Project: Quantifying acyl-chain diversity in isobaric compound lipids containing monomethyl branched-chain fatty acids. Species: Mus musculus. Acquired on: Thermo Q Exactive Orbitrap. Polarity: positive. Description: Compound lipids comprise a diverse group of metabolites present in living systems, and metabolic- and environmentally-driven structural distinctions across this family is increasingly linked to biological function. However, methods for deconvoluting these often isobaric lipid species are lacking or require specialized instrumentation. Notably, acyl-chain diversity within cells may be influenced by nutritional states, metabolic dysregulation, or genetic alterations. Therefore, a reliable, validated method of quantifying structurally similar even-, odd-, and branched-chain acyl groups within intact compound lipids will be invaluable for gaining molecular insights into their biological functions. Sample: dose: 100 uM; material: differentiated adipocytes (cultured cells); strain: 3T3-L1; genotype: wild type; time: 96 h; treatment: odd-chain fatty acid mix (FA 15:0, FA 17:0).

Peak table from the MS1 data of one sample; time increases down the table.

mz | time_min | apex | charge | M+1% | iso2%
576.4959 | 19.83 | 4.7e5 | - | - | -
897.5466 | 19.83 | 4.1e5 | - | - | -
812.5438 | 19.83 | 4.0e5 | - | - | -
828.6078 | 19.83 | 3.6e5 | 1 | 53 | -
711.5659 | 19.85 | 2.4e6 | 1 | 45 | -
792.5528 | 19.85 | 1.3e6 | 1 | 49 | -
790.5710 | 19.85 | 1.2e6 | 1 | 42 | -
603.5341 | 19.85 | 1.1e6 | 1 | 44 | -
816.5874 | 19.85 | 9.9e5 | 1 | 46 | -
625.5183 | 19.85 | 8.5e5 | 1 | 53 | -
370.3544 | 19.85 | 4.9e5 | - | - | -
236.0833 | 19.85 | 4.2e5 | - | - | -
461.3621 | 19.85 | 3.9e5 | - | - | -
371.3149 | 19.85 | 2.9e5 | - | - | -
550.6281 | 19.86 | 3.0e6 | 1 | 46 | 8
406.2525 | 19.86 | 3.0e6 | 1 | 34 | 6
788.5190 | 19.86 | 2.6e6 | 1 | 47 | 15
685.4352 | 19.86 | 2.4e6 | 1 | 61 | 14
758.5108 | 19.86 | 1.1e6 | 1 | 52 | -
532.5088 | 19.86 | 7.2e5 | 1 | 52 | -
495.2652 | 19.86 | 6.4e5 | - | - | -
860.6154 | 19.86 | 5.2e5 | 1 | 50 | -
572.5010 | 19.86 | 4.7e5 | - | - | -
1533.0727 | 19.86 | 3.4e5 | - | - | -
391.2572 | 19.86 | 3.1e5 | - | - | -
838.5577 | 19.86 | 2.9e5 | - | - | -
327.0776 | 19.88 | 3.0e6 | 1 | 24 | -
778.5901 | 19.88 | 2.9e6 | 1 | 52 | -
706.4954 | 19.88 | 2.5e6 | - | - | -
832.5819 | 19.88 | 1.9e6 | 1 | 56 | -
607.3906 | 19.88 | 1.9e6 | 1 | 45 | -
804.5890 | 19.88 | 1.6e6 | 1 | 52 | -
383.1402 | 19.88 | 1.3e6 | 1 | 21 | -
820.6204 | 19.88 | 1.3e6 | 1 | 48 | -
737.5751 | 19.88 | 1.1e6 | - | - | -
712.5284 | 19.88 | 1.0e6 | 1 | 51 | -
721.5076 | 19.88 | 8.6e5 | - | - | -
1325.8988 | 19.88 | 7.3e5 | 1 | 86 | -
551.3275 | 19.88 | 5.0e5 | - | - | -
822.5396 | 19.88 | 4.8e5 | 1 | 46 | -
550.5191 | 19.88 | 4.7e5 | - | - | -
251.0464 | 19.88 | 3.2e5 | - | - | -
1557.1661 | 19.88 | 3.0e5 | - | - | -
707.4935 | 19.89 | 2.6e6 | - | - | -
714.5878 | 19.89 | 2.6e6 | 1 | 47 | 14
1342.9267 | 19.89 | 2.4e6 | 1 | 87 | 42
856.5810 | 19.89 | 1.8e6 | 1 | 52 | 21
369.3511 | 19.89 | 1.6e6 | - | - | -
694.4959 | 19.89 | 1.5e6 | 1 | 45 | -
439.2027 | 19.89 | 9.5e5 | 1 | 27 | -
1470.0527 | 19.89 | 6.8e5 | 1 | 83 | -
787.5537 | 19.89 | 5.8e5 | - | - | -
753.5231 | 19.89 | 5.8e5 | - | - | -
805.6413 | 19.89 | 4.8e5 | - | - | -
696.5763 | 19.91 | 1.6e6 | 1 | 51 | -
822.7536 | 19.91 | 1.1e6 | - | - | -
589.5190 | 19.91 | 9.6e5 | 1 | 44 | -
1408.0367 | 19.91 | 8.7e5 | 1 | 95 | 43
824.7689 | 19.91 | 7.4e5 | - | - | -
1434.0526 | 19.91 | 7.3e5 | - | - | -
849.7725 | 19.91 | 7.3e5 | - | - | -
703.5753 | 19.91 | 6.0e5 | - | - | -
718.5386 | 19.91 | 4.8e5 | - | - | -
534.5236 | 19.91 | 4.3e5 | - | - | -
1489.1034 | 19.91 | 2.9e5 | - | - | -
780.5899 | 19.92 | 2.8e6 | 1 | 48 | -
1538.1144 | 19.92 | 2.9e5 | 1 | 104 | -
1428.0427 | 19.93 | 1.3e6 | 1 | 90 | -
776.5192 | 19.93 | 1.0e6 | 1 | 66 | -
613.5184 | 19.93 | 9.7e5 | 1 | 46 | -
1458.0501 | 19.93 | 9.5e5 | - | - | -
731.6059 | 19.93 | 5.3e5 | 1 | 38 | -
629.5503 | 19.93 | 3.7e5 | - | - | -
1378.0261 | 19.93 | 2.9e5 | - | - | -
855.6570 | 19.93 | 2.9e5 | - | - | -
746.5121 | 19.95 | 1.7e6 | 1 | 44 | -
1478.0580 | 19.95 | 1.1e6 | 1 | 87 | 57
1448.0453 | 19.95 | 8.6e5 | 1 | 95 | 51
1454.0583 | 19.95 | 8.6e5 | 1 | 68 | 43
696.4945 | 19.95 | 7.7e5 | 1 | 36 | -
1504.0729 | 19.95 | 6.9e5 | 1 | 100 | -
1398.0331 | 19.95 | 6.1e5 | 1 | 78 | -
364.2605 | 19.95 | 5.7e5 | 1 | 31 | -
361.2730 | 19.95 | 5.3e5 | - | - | -
533.4923 | 19.95 | 5.0e5 | 1 | 44 | -
1424.0472 | 19.95 | 4.9e5 | 1 | 106 | 34
825.6483 | 19.95 | 4.6e5 | - | - | -
266.2838 | 19.95 | 4.0e5 | - | - | -
434.2662 | 19.95 | 3.9e5 | - | - | -
1509.0974 | 19.95 | 3.1e5 | - | - | -
733.6446 | 19.95 | 3.1e5 | - | - | -
1474.0627 | 19.96 | 9.6e5 | 1 | 84 | 41
484.2817 | 19.96 | 6.2e5 | - | - | -
394.2927 | 19.96 | 3.1e5 | - | - | -
1458.0881 | 19.98 | 6.6e5 | 1 | 102 | -
609.5238 | 19.98 | 4.9e5 | 1 | 38 | -
480.3955 | 19.98 | 3.1e5 | - | - | -
1488.1022 | 19.98 | 3.1e5 | - | - | -
848.6168 | 19.98 | 2.9e5 | 1 | 69 | -
1408.0758 | 19.98 | 2.8e5 | - | - | -
